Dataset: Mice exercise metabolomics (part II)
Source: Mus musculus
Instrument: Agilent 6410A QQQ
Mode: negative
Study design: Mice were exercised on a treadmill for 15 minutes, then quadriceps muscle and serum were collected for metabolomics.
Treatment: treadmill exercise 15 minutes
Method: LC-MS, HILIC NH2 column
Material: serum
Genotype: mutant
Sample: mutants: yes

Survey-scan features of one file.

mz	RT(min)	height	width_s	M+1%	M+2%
297.111	9.07	3.2e3	13	-	-
171.138	9.08	1.6e3	56	-	-
256.235	9.10	9.9e2	6	-	-
346.119	9.12	3.1e3	27	-	-
200.131	9.12	8.8e2	16	-	-
176.046	9.13	1.6e3	44	-	-
698.468	9.13	1.4e3	34	-	-
727.001	9.15	1.4e3	36	-	-
712.484	9.17	3.0e3	39	65	-
280.983	9.17	1.1e3	70	-	-
199.807	9.18	1.0e3	12	-	-
180.994	9.18	9.2e2	7	-	-
154.948	9.20	1.1e3	36	-	-
129.091	9.20	9.1e2	63	-	-
698.969	9.22	1.1e3	24	89	-
806.989	9.22	8.2e2	44	-	-
168.035	9.23	1.2e3	18	-	-
197.808	9.25	2.2e3	58	-	-
713.492	9.25	1.4e3	39	46	-
329.097	9.25	8.0e2	15	-	-
347.098	9.27	9.6e2	7	-	-
223.038	9.28	1.3e3	5	-	-
227.203	9.28	1.2e3	53	-	-
208.073	9.28	1.1e3	20	-	-
288.067	9.28	9.0e2	17	-	-
235.184	9.28	8.4e2	25	-	-
141.018	9.30	1.9e3	74	-	-
194.906	9.30	1.0e3	23	-	-
325.106	9.30	8.5e2	15	-	-
115.079	9.32	1.3e3	8	-	-
417.073	9.32	1.0e3	56	-	-
162.841	9.33	9.3e2	14	-	-
180.993	9.33	9.2e2	7	-	-
171.141	9.35	1.6e3	27	-	-
326.029	9.37	8.6e2	37	-	-
616.360	9.37	8.5e2	12	71	-
172.959	9.38	2.5e3	55	-	-
339.036	9.38	2.0e3	40	-	-
699.481	9.38	8.1e2	10	75	-
325.024	9.40	1.6e3	19	-	-
288.070	9.40	1.2e3	8	-	-
321.128	9.40	1.0e3	36	-	-
161.995	9.40	8.9e2	18	-	-
235.180	9.42	8.0e2	17	-	-
136.892	9.43	1.3e3	38	-	-
262.060	9.43	1.2e3	26	-	-
115.077	9.43	1.1e3	13	-	-
570.282	9.45	1.0e3	13	-	-
325.020	9.47	1.2e3	4	-	-
330.975	9.47	8.5e2	16	-	-
713.994	9.47	8.5e2	39	-	-
194.905	9.47	8.4e2	16	-	-
332.078	9.48	8.0e2	13	-	-
271.158	9.50	1.6e3	12	-	-
195.044	9.52	2.0e3	34	-	-
331.110	9.52	1.8e3	7	-	-
203.024	9.52	7.9e2	6	-	-
689.440	9.52	7.8e2	28	49	-
263.056	9.53	3.2e3	27	-	-
701.191	9.53	3.0e3	39	-	-
276.052	9.53	1.5e3	20	-	-
125.010	9.53	1.4e3	13	-	-
173.089	9.53	9.4e2	11	-	-
274.053	9.55	3.5e3	33	-	-
248.043	9.55	3.3e3	19	-	-
345.090	9.55	2.9e3	29	-	-
182.012	9.55	1.4e3	22	-	-
703.190	9.55	1.3e3	40	40	-
330.917	9.55	1.1e3	10	-	-
417.074	9.55	1.1e3	31	-	-
258.922	9.57	2.3e3	17	-	-
316.066	9.57	1.5e3	24	-	-
250.042	9.57	1.3e3	35	-	-
265.146	9.57	1.0e3	22	-	-
332.082	9.57	9.6e2	11	-	-
330.082	9.58	1.6e3	33	-	-
592.361	9.58	1.4e3	9	75	-
317.092	9.58	1.0e3	7	-	-
347.092	9.60	1.5e3	19	-	-
388.133	9.60	1.4e3	18	-	-
702.194	9.60	1.2e3	31	-	-
1185.739	9.60	1.2e3	9	58	85
389.123	9.60	8.5e2	31	-	-
318.063	9.60	8.4e2	9	-	-
593.369	9.62	1.6e3	10	38	-
210.933	9.62	1.6e3	35	-	-
330.922	9.62	1.6e3	17	-	-
331.103	9.62	1.4e3	5	-	-
232.926	9.62	1.2e3	28	-	-
173.085	9.62	1.2e3	18	-	-
312.908	9.62	1.2e3	18	-	-
329.093	9.62	1.1e3	13	-	-
341.035	9.62	9.1e2	21	-	-
271.090	9.62	8.0e2	13	-	-
297.132	9.63	2.5e3	7	-	-
283.093	9.63	1.6e3	12	-	-
162.841	9.63	1.3e3	8	-	-
334.149	9.63	1.2e3	23	-	-
208.071	9.63	1.1e3	19	-	-
248.115	9.63	9.2e2	8	-	-
